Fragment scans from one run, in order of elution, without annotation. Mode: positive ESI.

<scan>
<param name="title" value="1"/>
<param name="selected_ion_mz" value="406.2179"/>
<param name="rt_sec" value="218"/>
<peak_mz>89.060 133.086 177.112 189.041 233.070 381.202 403.213 403.710 404.211 406.217</peak_mz>
<y>0.9 2.5 1.0 1.6 2.3 1.0 1.0 2.6 1.2 100.0</y>
</scan>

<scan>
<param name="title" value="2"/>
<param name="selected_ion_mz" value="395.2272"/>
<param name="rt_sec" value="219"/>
<peak_mz>89.061 133.085 144.077 167.076 177.112 217.104 221.139 227.107 249.105 393.199</peak_mz>
<y>92.8 100.0 18.9 9.8 53.1 12.6 14.7 10.3 10.4 15.4</y>
</scan>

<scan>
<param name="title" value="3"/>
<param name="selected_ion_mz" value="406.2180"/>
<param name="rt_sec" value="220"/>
<peak_mz>169.053 233.083 251.088 254.079 406.217</peak_mz>
<y>8.5 9.5 9.1 11.7 100.0</y>
</scan>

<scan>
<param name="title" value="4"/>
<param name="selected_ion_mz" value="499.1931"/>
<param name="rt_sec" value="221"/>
<peak_mz>225.149 291.118 428.235 497.178 497.236 497.300 499.192</peak_mz>
<y>2.9 2.4 2.6 6.0 2.4 2.7 100.0</y>
</scan>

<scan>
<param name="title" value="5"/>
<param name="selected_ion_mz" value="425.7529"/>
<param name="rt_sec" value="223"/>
<peak_mz>89.061 113.060 133.089 211.056 232.070 233.078 262.129 423.204 423.232 424.235</peak_mz>
<y>30.7 15.0 31.2 17.4 100.0 21.9 19.7 31.6 51.2 24.5</y>
</scan>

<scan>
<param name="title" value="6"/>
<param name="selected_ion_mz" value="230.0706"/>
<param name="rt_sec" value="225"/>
<peak_mz>77.039 100.991 105.034 145.018 147.984 149.061 160.992 179.002 197.013 215.023</peak_mz>
<y>9.3 6.7 66.6 9.0 12.3 24.3 100.0 56.2 25.2 8.6</y>
</scan>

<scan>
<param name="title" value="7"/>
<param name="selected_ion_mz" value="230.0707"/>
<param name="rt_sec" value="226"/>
<peak_mz>77.039 105.034 117.001 147.984 149.060 160.992 165.995 179.003 197.013 215.023</peak_mz>
<y>12.5 77.0 9.7 10.4 26.8 100.0 9.4 63.4 28.8 9.3</y>
</scan>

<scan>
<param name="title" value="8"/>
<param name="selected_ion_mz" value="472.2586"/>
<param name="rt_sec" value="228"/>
<peak_mz>89.060 133.087 233.079 261.111 262.118 263.127 469.252 469.752 470.252 472.258</peak_mz>
<y>1.4 1.3 5.1 7.7 1.2 5.2 3.1 3.8 1.5 100.0</y>
</scan>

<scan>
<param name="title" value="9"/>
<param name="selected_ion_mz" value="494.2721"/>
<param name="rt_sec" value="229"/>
<peak_mz>89.061 133.087 177.112 233.078 249.047 283.090 301.096 491.264 491.765 494.271</peak_mz>
<y>1.4 1.3 0.6 0.8 0.7 0.9 0.9 2.7 1.9 100.0</y>
</scan>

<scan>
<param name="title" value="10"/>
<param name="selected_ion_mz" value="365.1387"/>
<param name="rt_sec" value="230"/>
<peak_mz>243.099 251.127 265.143 293.142 309.169 347.184 349.200 363.181 363.214 365.141</peak_mz>
<y>6.4 100.0 8.2 11.6 16.1 7.8 18.2 10.1 9.3 46.6</y>
</scan>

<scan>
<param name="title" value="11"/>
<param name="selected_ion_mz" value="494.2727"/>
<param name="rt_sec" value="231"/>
<peak_mz>89.062 133.087 149.062 160.995 233.079 249.045 267.055 315.234 491.262 494.273</peak_mz>
<y>2.4 1.8 1.6 2.5 3.2 1.8 2.4 2.1 3.2 100.0</y>
</scan>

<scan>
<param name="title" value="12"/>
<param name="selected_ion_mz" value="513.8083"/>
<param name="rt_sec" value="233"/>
<peak_mz>89.062 103.041 133.087 177.115 211.171 233.080 234.081 305.140 307.152 333.066</peak_mz>
<y>41.1 14.9 73.2 27.2 15.5 58.0 15.5 52.4 15.9 100.0</y>
</scan>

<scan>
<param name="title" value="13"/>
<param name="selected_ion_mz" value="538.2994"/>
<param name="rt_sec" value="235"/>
<peak_mz>133.085 144.076 177.112 233.078 333.065 477.251 535.290 535.789 536.295 538.299</peak_mz>
<y>0.8 0.8 1.0 0.8 1.4 0.9 1.5 0.8 0.7 100.0</y>
</scan>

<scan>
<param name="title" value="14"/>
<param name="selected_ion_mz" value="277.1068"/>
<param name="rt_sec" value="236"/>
<peak_mz>107.050 133.068 145.065 147.080 161.096 187.116 277.106</peak_mz>
<y>15.0 7.6 1.5 4.3 1.4 1.4 100.0</y>
</scan>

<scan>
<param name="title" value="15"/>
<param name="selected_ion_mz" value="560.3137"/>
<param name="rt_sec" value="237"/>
<peak_mz>89.061 133.087 144.078 177.112 249.148 337.110 351.181 557.299 557.812 560.313</peak_mz>
<y>1.3 1.3 0.8 0.8 1.5 2.7 0.9 1.0 1.1 100.0</y>
</scan>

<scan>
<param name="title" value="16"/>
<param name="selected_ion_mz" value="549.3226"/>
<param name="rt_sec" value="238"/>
<peak_mz>89.061 133.085 144.078 177.112 233.081 249.148 323.187 337.107 338.109 339.112</peak_mz>
<y>5.7 5.7 7.4 6.4 18.6 4.7 4.5 100.0 16.6 4.0</y>
</scan>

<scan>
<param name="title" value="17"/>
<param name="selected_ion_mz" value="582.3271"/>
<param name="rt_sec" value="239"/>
<peak_mz>89.060 107.050 133.087 177.111 337.102 579.313 579.820 580.316 582.328</peak_mz>
<y>1.2 0.7 1.5 0.7 0.6 1.3 1.1 1.0 100.0</y>
</scan>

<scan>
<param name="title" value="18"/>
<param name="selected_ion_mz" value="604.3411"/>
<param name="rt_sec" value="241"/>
<peak_mz>89.059 133.087 144.082 166.092 177.116 601.330 601.833 602.328 604.341</peak_mz>
<y>0.7 1.1 0.5 0.6 0.6 2.1 1.5 0.5 100.0</y>
</scan>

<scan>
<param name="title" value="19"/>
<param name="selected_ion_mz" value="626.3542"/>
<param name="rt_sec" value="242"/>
<peak_mz>478.995 541.016 622.036 623.038 624.038 626.355</peak_mz>
<y>1.6 4.7 1.8 39.2 11.9 100.0</y>
</scan>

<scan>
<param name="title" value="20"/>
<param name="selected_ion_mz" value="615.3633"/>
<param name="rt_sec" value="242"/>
<peak_mz>89.061 133.087 144.080 166.093 177.114 188.106 221.143 335.098 611.830 612.335</peak_mz>
<y>43.3 100.0 31.5 18.1 43.4 9.5 9.5 24.6 9.4 18.1</y>
</scan>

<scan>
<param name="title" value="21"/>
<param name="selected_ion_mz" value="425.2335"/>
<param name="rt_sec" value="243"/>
<peak_mz>107.048 133.101 145.027 149.062 205.097 267.126 351.215 405.193 423.235 423.291</peak_mz>
<y>24.8 21.7 25.3 29.6 21.5 27.5 27.0 21.9 100.0 22.9</y>
</scan>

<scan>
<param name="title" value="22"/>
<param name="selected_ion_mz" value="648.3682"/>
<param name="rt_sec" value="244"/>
<peak_mz>133.087 144.079 177.113 337.108 338.108 645.360 645.856 646.355 648.368</peak_mz>
<y>0.5 0.7 0.9 5.5 0.7 1.5 0.8 0.8 100.0</y>
</scan>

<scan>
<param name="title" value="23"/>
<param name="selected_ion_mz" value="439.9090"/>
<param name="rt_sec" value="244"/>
<peak_mz>179.005 189.045 207.052 230.045 233.082 277.101 437.259 437.903 438.236 439.912</peak_mz>
<y>8.3 14.4 9.3 12.0 86.8 10.5 100.0 9.9 29.4 49.0</y>
</scan>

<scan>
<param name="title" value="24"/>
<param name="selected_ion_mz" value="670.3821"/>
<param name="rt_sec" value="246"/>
<peak_mz>89.063 133.089 144.080 166.090 337.107 349.205 667.370 667.872 668.373 670.383</peak_mz>
<y>1.0 1.6 0.9 0.7 0.6 0.6 2.5 1.7 1.2 100.0</y>
</scan>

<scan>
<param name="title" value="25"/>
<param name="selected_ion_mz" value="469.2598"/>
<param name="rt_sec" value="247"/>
<peak_mz>89.061 133.088 177.112 189.045 218.102 233.070 261.109 277.103 467.255 469.259</peak_mz>
<y>8.0 9.7 7.7 8.7 4.3 9.2 9.6 7.5 43.4 100.0</y>
</scan>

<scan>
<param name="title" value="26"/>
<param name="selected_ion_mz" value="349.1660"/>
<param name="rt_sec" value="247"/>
<peak_mz>145.102 149.061 207.104 247.932 333.217 347.160 349.165</peak_mz>
<y>10.1 18.5 14.5 9.9 10.8 8.7 100.0</y>
</scan>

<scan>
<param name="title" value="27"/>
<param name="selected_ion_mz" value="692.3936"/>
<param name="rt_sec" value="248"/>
<peak_mz>133.086 209.123 337.108 349.179 485.215 689.378 689.884 690.382 692.394</peak_mz>
<y>1.4 1.0 1.0 1.3 1.8 1.9 1.0 1.0 100.0</y>
</scan>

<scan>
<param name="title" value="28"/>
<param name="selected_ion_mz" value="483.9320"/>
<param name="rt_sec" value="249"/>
<peak_mz>89.059 133.086 177.115 233.076 277.099 317.080 481.273 481.925 482.258 483.930</peak_mz>
<y>7.8 5.8 5.0 6.0 6.8 6.8 5.1 34.9 19.2 100.0</y>
</scan>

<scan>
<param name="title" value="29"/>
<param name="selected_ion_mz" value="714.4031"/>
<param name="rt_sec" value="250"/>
<peak_mz>89.061 133.088 177.113 357.122 485.220 710.862 711.430 714.404</peak_mz>
<y>1.6 5.1 2.6 1.7 2.2 2.7 1.8 100.0</y>
</scan>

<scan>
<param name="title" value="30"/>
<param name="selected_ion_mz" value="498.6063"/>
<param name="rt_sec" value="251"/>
<peak_mz>89.060 133.085 144.076 233.075 240.116 277.096 496.286 496.598 496.933 498.604</peak_mz>
<y>6.6 7.3 8.5 12.9 7.5 7.0 6.5 24.7 20.3 100.0</y>
</scan>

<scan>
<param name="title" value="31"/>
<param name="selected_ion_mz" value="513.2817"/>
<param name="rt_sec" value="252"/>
<peak_mz>133.087 196.086 233.077 289.142 303.126 307.154 365.135 511.273 511.609 513.280</peak_mz>
<y>13.4 4.0 8.4 5.2 3.9 3.8 3.9 24.2 8.4 100.0</y>
</scan>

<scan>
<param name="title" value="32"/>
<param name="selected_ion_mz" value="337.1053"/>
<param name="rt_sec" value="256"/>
<peak_mz>335.184 337.106</peak_mz>
<y>100.0 16.9</y>
</scan>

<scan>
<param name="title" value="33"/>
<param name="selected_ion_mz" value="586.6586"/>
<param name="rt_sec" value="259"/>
<peak_mz>89.058 133.086 144.079 166.089 177.112 221.138 337.104 437.232 584.648 586.657</peak_mz>
<y>12.0 32.9 14.0 7.9 16.7 7.2 8.3 8.7 13.2 100.0</y>
</scan>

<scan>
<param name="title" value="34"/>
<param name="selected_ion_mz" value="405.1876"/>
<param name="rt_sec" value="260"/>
<peak_mz>123.080 125.097 149.058 197.050 217.106 227.129 333.198 335.189 403.207 405.187</peak_mz>
<y>4.2 8.4 8.6 5.0 7.9 7.3 4.3 7.0 5.7 100.0</y>
</scan>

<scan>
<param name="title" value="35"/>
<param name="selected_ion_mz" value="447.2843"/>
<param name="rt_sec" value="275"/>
<peak_mz>105.029 160.987 163.071 178.996 197.008 239.122 261.106 445.221 445.273 447.283</peak_mz>
<y>6.3 15.3 17.8 6.8 5.4 4.9 12.4 4.0 8.0 100.0</y>
</scan>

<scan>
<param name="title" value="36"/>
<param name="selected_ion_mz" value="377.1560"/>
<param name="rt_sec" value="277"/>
<peak_mz>105.032 160.989 173.047 179.000 197.009 197.081 215.020 258.097 277.071 295.081</peak_mz>
<y>32.0 98.5 19.7 64.9 52.6 30.5 14.5 100.0 59.1 57.2</y>
</scan>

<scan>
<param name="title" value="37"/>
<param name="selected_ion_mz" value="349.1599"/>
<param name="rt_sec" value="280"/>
<peak_mz>93.070 95.086 105.032 179.003 227.121 233.076 347.142 347.179 349.161</peak_mz>
<y>2.4 2.5 3.8 2.0 2.1 7.6 6.8 4.9 100.0</y>
</scan>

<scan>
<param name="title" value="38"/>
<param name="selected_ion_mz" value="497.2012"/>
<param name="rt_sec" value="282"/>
<peak_mz>117.070 259.092 260.096 261.108 262.112 317.134 377.159 437.176 438.177 497.196</peak_mz>
<y>9.7 73.7 11.4 100.0 9.7 7.9 15.4 22.7 7.7 20.9</y>
</scan>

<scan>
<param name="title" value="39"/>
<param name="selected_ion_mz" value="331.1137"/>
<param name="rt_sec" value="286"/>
<peak_mz>81.070 95.086 105.032 149.059 156.091 205.051 261.107 331.112</peak_mz>
<y>5.9 7.8 6.5 19.1 5.5 6.7 5.4 100.0</y>
</scan>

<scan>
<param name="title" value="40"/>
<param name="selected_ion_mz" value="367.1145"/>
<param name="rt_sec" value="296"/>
<peak_mz>107.084 109.102 151.073 211.061 229.077 365.137 365.198 365.229 367.113</peak_mz>
<y>10.2 4.8 6.0 20.7 14.2 21.0 8.0 5.6 100.0</y>
</scan>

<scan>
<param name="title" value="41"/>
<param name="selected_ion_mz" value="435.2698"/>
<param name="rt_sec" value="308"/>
<peak_mz>149.060 160.986 335.182 417.269 432.279 433.254 435.270</peak_mz>
<y>7.0 2.7 2.2 3.0 4.8 22.3 100.0</y>
</scan>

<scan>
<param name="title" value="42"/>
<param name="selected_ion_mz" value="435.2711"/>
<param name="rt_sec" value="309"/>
<peak_mz>149.060 159.116 317.171 335.180 417.265 432.238 433.254 433.295 435.270</peak_mz>
<y>8.8 4.0 3.8 4.0 3.5 3.0 26.0 13.2 100.0</y>
</scan>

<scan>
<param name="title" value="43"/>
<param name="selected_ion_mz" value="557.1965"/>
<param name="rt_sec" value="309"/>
<peak_mz>149.060 173.081 238.182 277.104 321.093 337.104 425.119 435.162 555.247 557.198</peak_mz>
<y>4.2 4.9 3.5 3.5 3.7 5.5 3.8 4.5 4.5 100.0</y>
</scan>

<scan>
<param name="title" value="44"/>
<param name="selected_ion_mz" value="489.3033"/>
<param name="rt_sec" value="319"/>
<peak_mz>135.081 147.080 261.112 351.173 371.184 429.283 487.266 487.309 489.303</peak_mz>
<y>1.7 1.7 5.1 1.4 2.0 1.9 2.8 4.0 100.0</y>
</scan>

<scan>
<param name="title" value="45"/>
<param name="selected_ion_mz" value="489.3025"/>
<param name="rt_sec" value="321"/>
<peak_mz>95.050 172.978 191.035 269.137 310.145 331.153 336.184 429.283 487.304 489.304</peak_mz>
<y>2.4 2.3 2.2 2.8 2.4 2.3 2.1 2.8 7.0 100.0</y>
</scan>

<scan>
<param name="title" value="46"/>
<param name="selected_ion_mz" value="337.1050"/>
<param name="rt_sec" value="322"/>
<peak_mz>99.044 99.080 105.034 149.059 160.990 171.010 269.139 317.211 335.218 337.104</peak_mz>
<y>4.8 9.3 6.1 12.1 6.2 5.6 34.9 10.7 100.0 42.6</y>
</scan>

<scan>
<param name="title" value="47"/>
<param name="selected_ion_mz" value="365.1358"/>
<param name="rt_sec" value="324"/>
<peak_mz>135.020 153.031 160.991 171.036 191.082 363.219 365.135</peak_mz>
<y>100.0 12.9 5.4 5.8 5.7 11.9 55.9</y>
</scan>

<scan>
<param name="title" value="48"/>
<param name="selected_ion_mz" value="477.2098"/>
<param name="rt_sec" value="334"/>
<peak_mz>105.033 149.060 150.064 193.087 257.097 355.172 361.126 429.336 475.303 477.211</peak_mz>
<y>23.1 100.0 6.5 8.4 8.6 5.9 6.8 6.5 7.2 45.5</y>
</scan>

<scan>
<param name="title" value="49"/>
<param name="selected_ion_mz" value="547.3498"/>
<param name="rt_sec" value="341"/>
<peak_mz>233.080 261.117 337.105 429.261 431.280 487.308 487.344 489.320 545.350 547.348</peak_mz>
<y>1.7 1.7 11.1 2.8 3.3 2.3 1.5 2.3 14.1 100.0</y>
</scan>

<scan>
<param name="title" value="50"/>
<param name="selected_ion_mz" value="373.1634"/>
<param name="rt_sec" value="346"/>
<peak_mz>121.028 163.074 179.069 217.120 239.069 358.192 371.274 373.164</peak_mz>
<y>12.2 6.8 8.6 5.2 9.9 5.2 17.8 100.0</y>
</scan>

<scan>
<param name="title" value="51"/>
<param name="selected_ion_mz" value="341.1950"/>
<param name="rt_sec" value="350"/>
<peak_mz>105.034 133.069 163.076 269.134 270.145 285.135 341.194</peak_mz>
<y>25.7 7.5 11.7 10.0 6.7 18.0 100.0</y>
</scan>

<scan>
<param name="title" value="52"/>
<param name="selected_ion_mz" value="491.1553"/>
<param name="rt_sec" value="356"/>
<peak_mz>105.034 149.061 160.992 179.003 249.045 334.097 335.100 371.082 475.108 476.112</peak_mz>
<y>55.8 83.3 19.0 11.8 11.7 100.0 10.5 24.5 60.1 16.3</y>
</scan>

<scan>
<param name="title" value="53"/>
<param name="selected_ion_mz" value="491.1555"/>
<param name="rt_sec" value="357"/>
<peak_mz>105.034 149.061 160.992 179.002 249.045 267.055 334.097 371.082 475.108 476.112</peak_mz>
<y>65.8 95.8 20.7 12.9 12.1 11.4 100.0 25.2 60.1 19.2</y>
</scan>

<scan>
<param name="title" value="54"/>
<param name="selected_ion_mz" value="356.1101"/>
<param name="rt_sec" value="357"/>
<peak_mz>105.034 149.061 150.063 160.992 179.003 197.013</peak_mz>
<y>46.0 100.0 5.4 10.9 6.5 4.9</y>
</scan>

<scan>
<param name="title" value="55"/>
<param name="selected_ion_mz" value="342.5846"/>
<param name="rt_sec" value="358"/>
<peak_mz>105.034 149.060 150.064 160.992 163.076 197.012 212.987 220.990 265.014 283.030</peak_mz>
<y>100.0 75.5 9.8 12.7 11.2 7.7 6.7 10.4 8.5 8.4</y>
</scan>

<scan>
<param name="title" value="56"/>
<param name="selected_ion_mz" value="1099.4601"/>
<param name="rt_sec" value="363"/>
<peak_mz>337.110 417.243 477.283 919.408 979.422 980.420 1039.445 1040.445 1041.443 1099.461</peak_mz>
<y>1.7 1.2 1.0 1.5 5.7 2.5 17.7 11.5 4.4 100.0</y>
</scan>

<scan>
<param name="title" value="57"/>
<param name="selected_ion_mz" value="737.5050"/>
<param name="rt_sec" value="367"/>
<peak_mz>337.107 434.220 494.245 554.263 614.279 674.299 675.301 734.323 735.325 737.506</peak_mz>
<y>0.7 0.7 0.7 0.7 1.7 2.5 0.6 4.6 2.4 100.0</y>
</scan>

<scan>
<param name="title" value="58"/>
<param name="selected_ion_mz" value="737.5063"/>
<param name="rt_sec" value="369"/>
<peak_mz>157.103 158.104 337.107 614.289 615.294 674.302 734.323 735.335 737.506</peak_mz>
<y>0.6 0.7 0.5 0.8 0.6 1.9 5.3 2.9 100.0</y>
</scan>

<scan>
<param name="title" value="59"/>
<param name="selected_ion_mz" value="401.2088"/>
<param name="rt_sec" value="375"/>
<peak_mz>105.033 149.060 160.990 175.008 179.003 271.071 289.084 345.146 346.150 401.209</peak_mz>
<y>4.6 11.1 6.9 3.4 6.3 9.0 7.4 42.7 7.2 100.0</y>
</scan>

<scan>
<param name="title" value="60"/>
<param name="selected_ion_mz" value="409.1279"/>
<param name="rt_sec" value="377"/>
<peak_mz>105.071 209.047 351.135 407.145 407.274 409.127</peak_mz>
<y>5.7 3.7 4.1 12.8 5.5 100.0</y>
</scan>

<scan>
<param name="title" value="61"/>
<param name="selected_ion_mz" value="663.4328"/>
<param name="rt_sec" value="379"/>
<peak_mz>337.107 338.106 345.183 346.185 351.123 352.123 357.148 660.398 661.397 663.432</peak_mz>
<y>6.9 2.1 4.7 4.7 8.3 1.8 1.4 1.7 11.0 100.0</y>
</scan>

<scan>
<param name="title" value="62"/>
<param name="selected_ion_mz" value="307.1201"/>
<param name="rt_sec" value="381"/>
<peak_mz>91.053 105.034 106.038 149.060 163.077 164.082 165.093 174.950 179.106 212.246</peak_mz>
<y>7.6 100.0 11.5 14.3 81.1 11.0 29.8 6.4 7.9 4.4</y>
</scan>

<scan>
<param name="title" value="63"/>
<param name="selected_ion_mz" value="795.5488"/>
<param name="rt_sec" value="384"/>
<peak_mz>183.117 377.232 792.474 792.966 793.479 793.983 795.548</peak_mz>
<y>0.5 0.6 1.2 1.6 1.5 0.5 100.0</y>
</scan>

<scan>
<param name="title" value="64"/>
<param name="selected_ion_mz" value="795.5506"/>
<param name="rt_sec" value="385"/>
<peak_mz>183.117 337.107 792.463 792.977 793.473 793.983 795.548</peak_mz>
<y>0.6 0.6 1.0 0.6 0.7 0.6 100.0</y>
</scan>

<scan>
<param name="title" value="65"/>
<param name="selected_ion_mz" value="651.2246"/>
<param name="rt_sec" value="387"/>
<peak_mz>337.108 337.200 338.113 365.139 366.141 649.384 649.713</peak_mz>
<y>100.0 4.1 20.2 13.4 6.0 15.9 12.1</y>
</scan>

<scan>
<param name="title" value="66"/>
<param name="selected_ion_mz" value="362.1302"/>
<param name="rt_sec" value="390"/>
<peak_mz>105.034 106.038 160.992 163.077 179.003 197.014</peak_mz>
<y>100.0 8.5 18.6 44.6 16.4 10.1</y>
</scan>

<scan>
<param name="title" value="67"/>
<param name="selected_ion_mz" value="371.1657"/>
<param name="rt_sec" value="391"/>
<peak_mz>327.197 371.166</peak_mz>
<y>4.6 100.0</y>
</scan>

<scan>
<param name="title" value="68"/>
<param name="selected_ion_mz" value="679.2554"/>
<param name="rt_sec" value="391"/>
<peak_mz>337.107 338.111 365.139 366.142 676.404 676.906 677.405</peak_mz>
<y>100.0 23.5 58.2 14.1 25.6 20.4 8.1</y>
</scan>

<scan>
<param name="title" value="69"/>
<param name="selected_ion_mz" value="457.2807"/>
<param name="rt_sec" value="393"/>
<peak_mz>136.923 154.934 172.944 313.164 333.144 351.154 369.164 454.194 455.198 457.280</peak_mz>
<y>13.5 5.8 2.5 1.2 7.3 5.2 6.3 14.0 6.2 100.0</y>
</scan>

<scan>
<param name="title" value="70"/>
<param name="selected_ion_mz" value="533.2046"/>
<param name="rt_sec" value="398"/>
<peak_mz>105.035 160.993 163.077 164.081 301.111 362.130 381.104 399.115 503.142 504.145</peak_mz>
<y>89.8 17.4 100.0 12.3 23.4 53.9 46.3 29.7 95.5 29.5</y>
</scan>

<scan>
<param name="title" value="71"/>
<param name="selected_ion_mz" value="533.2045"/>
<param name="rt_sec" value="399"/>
<peak_mz>105.035 149.061 160.993 163.077 301.111 362.130 381.104 399.115 503.141 504.145</peak_mz>
<y>90.0 13.4 14.6 100.0 19.0 40.1 38.5 27.6 79.0 23.6</y>
</scan>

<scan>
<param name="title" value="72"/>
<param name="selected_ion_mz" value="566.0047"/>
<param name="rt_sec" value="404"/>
<peak_mz>89.061 121.066 133.087 177.114 247.208 407.208 451.233 563.995 564.330 566.000</peak_mz>
<y>3.7 3.0 5.2 2.5 2.2 2.2 2.5 16.0 13.9 100.0</y>
</scan>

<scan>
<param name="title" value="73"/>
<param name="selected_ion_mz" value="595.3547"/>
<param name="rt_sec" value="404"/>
<peak_mz>89.060 121.065 124.081 133.087 177.113 247.207 451.233 593.345 593.680 595.352</peak_mz>
<y>2.3 1.6 1.5 4.7 2.1 2.0 1.3 10.8 8.6 100.0</y>
</scan>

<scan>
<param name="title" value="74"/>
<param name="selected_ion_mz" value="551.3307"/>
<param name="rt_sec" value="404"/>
<peak_mz>89.061 121.065 133.087 165.092 177.114 407.206 451.234 549.318 549.653 551.324</peak_mz>
<y>4.3 4.8 6.0 2.0 3.1 2.3 2.9 20.7 17.4 100.0</y>
</scan>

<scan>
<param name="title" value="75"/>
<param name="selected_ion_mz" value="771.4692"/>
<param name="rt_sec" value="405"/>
<peak_mz>89.061 124.082 133.087 177.114 247.208 291.234 768.459 768.961 769.461 771.468</peak_mz>
<y>1.3 0.7 2.7 1.1 1.2 1.2 1.8 1.5 0.9 100.0</y>
</scan>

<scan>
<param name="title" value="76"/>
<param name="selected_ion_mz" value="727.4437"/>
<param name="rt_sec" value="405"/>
<peak_mz>89.061 121.066 133.087 165.092 177.114 247.208 291.234 724.431 724.932 727.440</peak_mz>
<y>2.0 1.3 4.0 0.8 1.9 1.9 1.5 1.6 1.4 100.0</y>
</scan>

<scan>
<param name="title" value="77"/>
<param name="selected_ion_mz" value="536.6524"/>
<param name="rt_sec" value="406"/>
<peak_mz>89.060 121.067 133.087 177.113 451.235 534.341 534.644 534.843 534.979 536.649</peak_mz>
<y>5.8 5.5 5.7 3.7 3.8 11.4 31.7 6.2 23.9 100.0</y>
</scan>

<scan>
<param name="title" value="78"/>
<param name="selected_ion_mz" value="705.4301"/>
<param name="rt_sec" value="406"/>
<peak_mz>89.061 121.066 133.087 177.114 247.208 291.235 365.139 702.418 702.921 705.427</peak_mz>
<y>1.8 1.3 4.0 1.7 1.7 1.5 3.6 1.7 1.2 100.0</y>
</scan>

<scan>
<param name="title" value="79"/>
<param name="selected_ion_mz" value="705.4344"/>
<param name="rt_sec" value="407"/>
<peak_mz>89.061 121.067 133.088 177.115 247.209 291.237 365.142 702.422 702.924 705.432</peak_mz>
<y>1.4 1.0 2.6 1.2 1.3 1.0 1.5 1.8 1.4 100.0</y>
</scan>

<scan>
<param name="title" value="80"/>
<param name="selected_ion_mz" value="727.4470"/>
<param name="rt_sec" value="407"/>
<peak_mz>89.061 121.067 133.088 177.115 247.209 291.237 724.436 724.939 725.439 727.445</peak_mz>
<y>0.9 0.6 2.2 1.0 1.1 0.9 1.5 1.3 0.8 100.0</y>
</scan>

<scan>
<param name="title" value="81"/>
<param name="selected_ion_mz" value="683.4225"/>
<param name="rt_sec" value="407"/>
<peak_mz>89.061 121.067 133.088 177.115 247.210 291.236 680.409 680.911 681.414 683.418</peak_mz>
<y>1.2 0.9 2.5 1.2 1.3 1.1 2.0 1.5 0.7 100.0</y>
</scan>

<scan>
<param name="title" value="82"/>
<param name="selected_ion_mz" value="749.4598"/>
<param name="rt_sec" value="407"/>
<peak_mz>89.061 133.088 177.115 247.210 291.236 683.418 746.449 746.951 747.454 749.458</peak_mz>
<y>1.3 2.5 0.9 1.0 0.9 1.2 1.5 1.4 1.0 100.0</y>
</scan>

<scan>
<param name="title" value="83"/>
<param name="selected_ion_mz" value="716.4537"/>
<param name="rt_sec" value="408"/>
<peak_mz>89.061 133.088 407.211 451.236 683.418 683.920 684.423 691.399 691.901 713.421</peak_mz>
<y>16.0 30.9 16.7 20.9 100.0 78.7 30.7 25.3 20.8 18.8</y>
</scan>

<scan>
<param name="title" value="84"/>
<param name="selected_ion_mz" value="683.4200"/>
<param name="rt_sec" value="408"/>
<peak_mz>89.062 121.067 133.088 177.115 247.209 291.237 680.410 680.911 681.414 683.419</peak_mz>
<y>1.1 0.7 1.7 0.8 0.9 0.6 1.7 1.3 0.7 100.0</y>
</scan>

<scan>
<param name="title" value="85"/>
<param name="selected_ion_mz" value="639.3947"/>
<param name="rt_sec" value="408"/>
<peak_mz>89.061 121.067 133.088 177.115 247.210 291.237 636.382 636.884 637.388 639.392</peak_mz>
<y>1.2 1.1 1.9 0.8 1.0 0.7 2.3 1.6 0.8 100.0</y>
</scan>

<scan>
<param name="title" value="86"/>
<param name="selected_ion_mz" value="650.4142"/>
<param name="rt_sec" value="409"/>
<peak_mz>89.061 133.088 177.115 247.210 291.237 407.211 451.237 495.263 617.378 617.880</peak_mz>
<y>34.8 59.5 33.9 40.8 30.7 45.8 57.0 36.6 100.0 67.6</y>
</scan>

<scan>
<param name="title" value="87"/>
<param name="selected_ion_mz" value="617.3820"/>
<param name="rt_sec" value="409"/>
<peak_mz>89.061 121.067 133.088 177.115 247.210 540.015 614.369 614.870 615.372 617.378</peak_mz>
<y>1.2 1.2 2.0 0.8 1.3 0.8 2.6 1.5 0.8 100.0</y>
</scan>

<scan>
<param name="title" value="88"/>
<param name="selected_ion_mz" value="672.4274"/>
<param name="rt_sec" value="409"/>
<peak_mz>89.061 133.088 177.116 407.210 639.391 639.892 640.394 647.375 647.875 669.396</peak_mz>
<y>18.7 32.2 16.8 15.8 100.0 72.0 31.1 26.7 17.7 23.4</y>
</scan>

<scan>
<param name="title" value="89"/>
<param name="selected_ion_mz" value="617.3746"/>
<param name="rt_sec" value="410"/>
<peak_mz>89.061 121.066 133.087 177.113 247.208 540.011 614.364 614.867 615.366 617.373</peak_mz>
<y>1.2 1.0 1.4 0.6 0.8 1.2 2.6 1.5 1.0 100.0</y>
</scan>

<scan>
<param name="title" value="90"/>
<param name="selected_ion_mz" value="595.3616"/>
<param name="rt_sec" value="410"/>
<peak_mz>89.061 121.066 133.087 177.114 247.208 552.305 592.352 592.854 593.354 595.360</peak_mz>
<y>1.0 1.1 1.5 0.6 0.8 0.6 2.6 1.8 0.8 100.0</y>
</scan>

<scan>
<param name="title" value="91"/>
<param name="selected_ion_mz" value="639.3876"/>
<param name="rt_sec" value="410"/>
<peak_mz>89.061 121.066 133.087 177.113 247.208 291.235 636.377 636.881 637.384 639.386</peak_mz>
<y>1.0 0.8 1.8 1.0 1.0 0.6 1.9 1.7 0.7 100.0</y>
</scan>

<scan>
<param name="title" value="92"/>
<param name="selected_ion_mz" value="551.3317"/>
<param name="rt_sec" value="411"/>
<peak_mz>89.060 121.066 133.087 177.113 247.207 508.277 548.322 548.826 549.324 551.331</peak_mz>
<y>1.2 1.3 1.4 0.7 0.9 0.7 2.5 1.7 1.1 100.0</y>
</scan>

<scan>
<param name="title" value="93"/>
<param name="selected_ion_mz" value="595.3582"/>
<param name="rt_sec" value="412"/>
<peak_mz>89.061 121.065 124.081 133.087 177.113 247.207 592.351 592.850 593.354 595.357</peak_mz>
<y>0.8 1.0 0.6 1.6 0.5 0.6 2.4 1.4 0.9 100.0</y>
</scan>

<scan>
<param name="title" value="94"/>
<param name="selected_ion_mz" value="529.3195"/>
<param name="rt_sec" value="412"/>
<peak_mz>89.061 121.065 133.087 177.113 247.207 287.147 526.310 526.812 527.314 529.318</peak_mz>
<y>1.0 1.5 1.3 0.6 0.9 0.6 3.0 2.7 1.0 100.0</y>
</scan>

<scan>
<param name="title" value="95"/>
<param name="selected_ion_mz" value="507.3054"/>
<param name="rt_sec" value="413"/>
<peak_mz>89.060 121.066 133.086 247.205 375.200 433.197 504.296 504.799 505.302 507.304</peak_mz>
<y>1.5 2.3 1.8 0.9 1.0 1.1 4.2 2.5 1.5 100.0</y>
</scan>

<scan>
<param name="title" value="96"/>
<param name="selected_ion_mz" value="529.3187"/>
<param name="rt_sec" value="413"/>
<peak_mz>89.060 121.066 133.086 247.207 526.309 526.646 526.812 526.980 527.316 529.318</peak_mz>
<y>1.5 1.7 1.3 0.9 3.1 1.5 2.2 1.1 2.0 100.0</y>
</scan>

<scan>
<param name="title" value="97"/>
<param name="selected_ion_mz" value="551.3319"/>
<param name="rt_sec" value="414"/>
<peak_mz>89.060 121.066 133.087 147.082 177.113 247.204 548.323 548.825 549.331 551.331</peak_mz>
<y>1.7 2.1 2.4 0.8 1.0 0.8 2.2 2.0 1.1 100.0</y>
</scan>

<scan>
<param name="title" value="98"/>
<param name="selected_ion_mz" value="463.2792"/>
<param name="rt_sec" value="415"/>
<peak_mz>379.163 380.167 397.174 398.177 415.185 433.194 434.199 460.269 460.772 463.279</peak_mz>
<y>27.8 7.6 21.9 6.3 19.4 29.0 5.8 10.8 6.1 100.0</y>
</scan>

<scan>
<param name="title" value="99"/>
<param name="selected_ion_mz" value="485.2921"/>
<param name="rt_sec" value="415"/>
<peak_mz>89.060 121.065 133.085 177.110 199.093 287.148 482.286 482.784 483.288 485.291</peak_mz>
<y>2.2 4.3 2.1 1.7 2.0 2.1 3.8 3.5 1.7 100.0</y>
</scan>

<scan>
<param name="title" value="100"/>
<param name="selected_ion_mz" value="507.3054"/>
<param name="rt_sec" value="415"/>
<peak_mz>89.061 121.066 133.087 379.163 397.174 433.194 504.296 504.802 505.305 507.307</peak_mz>
<y>3.3 4.4 2.9 4.6 3.5 6.2 5.6 2.5 3.0 100.0</y>
</scan>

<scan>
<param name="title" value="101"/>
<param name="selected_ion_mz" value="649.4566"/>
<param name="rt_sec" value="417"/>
<peak_mz>133.087 177.114 337.110 338.112 351.217 646.396 646.898 647.400 647.901 649.457</peak_mz>
<y>0.8 0.9 6.8 1.4 1.8 16.3 12.6 6.5 2.0 100.0</y>
</scan>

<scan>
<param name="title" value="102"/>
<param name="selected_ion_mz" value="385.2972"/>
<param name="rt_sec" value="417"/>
<peak_mz>163.118 228.995 385.297</peak_mz>
<y>0.5 0.5 100.0</y>
</scan>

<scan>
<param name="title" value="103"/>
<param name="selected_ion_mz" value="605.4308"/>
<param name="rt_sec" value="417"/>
<peak_mz>89.062 133.087 177.115 365.142 573.352 602.365 602.869 603.372 605.430</peak_mz>
<y>0.8 0.9 0.6 1.1 0.7 3.0 2.4 1.8 100.0</y>
</scan>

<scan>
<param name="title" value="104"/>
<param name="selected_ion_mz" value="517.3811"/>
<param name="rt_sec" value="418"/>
<peak_mz>89.061 133.090 177.116 515.325 515.380 517.381</peak_mz>
<y>1.1 1.2 0.5 0.6 1.5 100.0</y>
</scan>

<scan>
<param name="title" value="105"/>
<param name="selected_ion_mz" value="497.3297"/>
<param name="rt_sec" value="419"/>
<peak_mz>89.061 133.089 379.169 397.181 415.190 477.309 494.321 494.824 495.327 497.329</peak_mz>
<y>2.7 1.7 2.1 1.7 2.0 1.7 2.6 2.7 2.2 100.0</y>
</scan>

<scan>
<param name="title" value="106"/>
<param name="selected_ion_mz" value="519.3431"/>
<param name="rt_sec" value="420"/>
<peak_mz>517.381 519.342</peak_mz>
<y>80.9 100.0</y>
</scan>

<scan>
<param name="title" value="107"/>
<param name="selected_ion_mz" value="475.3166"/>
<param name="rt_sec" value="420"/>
<peak_mz>473.355 475.315</peak_mz>
<y>100.0 64.8</y>
</scan>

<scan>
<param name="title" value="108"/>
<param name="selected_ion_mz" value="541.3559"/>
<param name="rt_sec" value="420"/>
<peak_mz>89.062 133.089 177.117 538.351 538.844 539.359 539.661 541.355</peak_mz>
<y>1.3 2.2 0.7 1.9 0.9 1.5 0.5 100.0</y>
</scan>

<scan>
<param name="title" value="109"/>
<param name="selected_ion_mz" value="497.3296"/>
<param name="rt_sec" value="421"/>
<peak_mz>89.062 102.069 124.084 133.090 177.116 415.193 494.322 494.821 495.323 497.329</peak_mz>
<y>1.6 0.7 0.6 1.2 0.7 0.9 3.5 2.9 1.1 100.0</y>
</scan>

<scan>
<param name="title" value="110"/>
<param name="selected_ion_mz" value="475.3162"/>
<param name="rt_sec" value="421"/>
<peak_mz>472.306 472.808 473.355 475.315</peak_mz>
<y>4.3 4.6 63.3 100.0</y>
</scan>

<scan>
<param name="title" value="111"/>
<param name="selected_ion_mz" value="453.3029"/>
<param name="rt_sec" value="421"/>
<peak_mz>87.045 89.062 133.088 177.117 189.047 233.073 450.291 450.793 451.299 453.302</peak_mz>
<y>0.9 3.5 3.9 1.4 0.9 1.2 7.2 5.9 3.1 100.0</y>
</scan>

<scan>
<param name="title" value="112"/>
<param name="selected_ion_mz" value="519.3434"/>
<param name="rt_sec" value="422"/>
<peak_mz>89.062 133.090 516.335 516.837 517.382 519.342</peak_mz>
<y>1.2 1.5 2.4 1.7 23.0 100.0</y>
</scan>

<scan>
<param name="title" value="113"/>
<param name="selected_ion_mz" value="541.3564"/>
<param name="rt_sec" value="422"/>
<peak_mz>89.062 133.088 538.349 538.850 539.349 541.356</peak_mz>
<y>1.6 1.8 2.2 1.8 0.7 100.0</y>
</scan>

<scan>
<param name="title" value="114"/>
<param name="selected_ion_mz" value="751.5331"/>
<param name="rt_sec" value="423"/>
<peak_mz>749.516 751.533</peak_mz>
<y>1.3 100.0</y>
</scan>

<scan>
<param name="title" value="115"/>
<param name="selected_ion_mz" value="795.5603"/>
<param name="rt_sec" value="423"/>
<peak_mz>793.545 795.560</peak_mz>
<y>0.8 100.0</y>
</scan>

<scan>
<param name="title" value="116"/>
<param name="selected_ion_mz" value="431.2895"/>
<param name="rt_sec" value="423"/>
<peak_mz>89.062 133.089 277.101 393.360 428.280 428.781 429.328 431.289</peak_mz>
<y>6.2 3.3 3.2 3.1 10.0 13.0 67.3 100.0</y>
</scan>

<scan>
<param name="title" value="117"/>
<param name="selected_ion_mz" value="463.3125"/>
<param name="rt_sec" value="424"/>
<peak_mz>89.062 133.089 289.171 379.169 380.172 397.180 415.191 416.196 433.201 463.312</peak_mz>
<y>5.1 6.0 2.5 12.7 3.5 11.4 14.9 3.0 4.4 100.0</y>
</scan>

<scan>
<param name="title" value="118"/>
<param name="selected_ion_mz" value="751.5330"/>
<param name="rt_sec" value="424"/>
<peak_mz>749.517 751.533</peak_mz>
<y>0.7 100.0</y>
</scan>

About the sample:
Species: Homo sapiens
MS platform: maXis
Run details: method: C18 RP-UHPLC, positive, Bruker maXis Impact; clinical group: pregnant; treatment: after probiotic supplement; material: rectal swab
Study: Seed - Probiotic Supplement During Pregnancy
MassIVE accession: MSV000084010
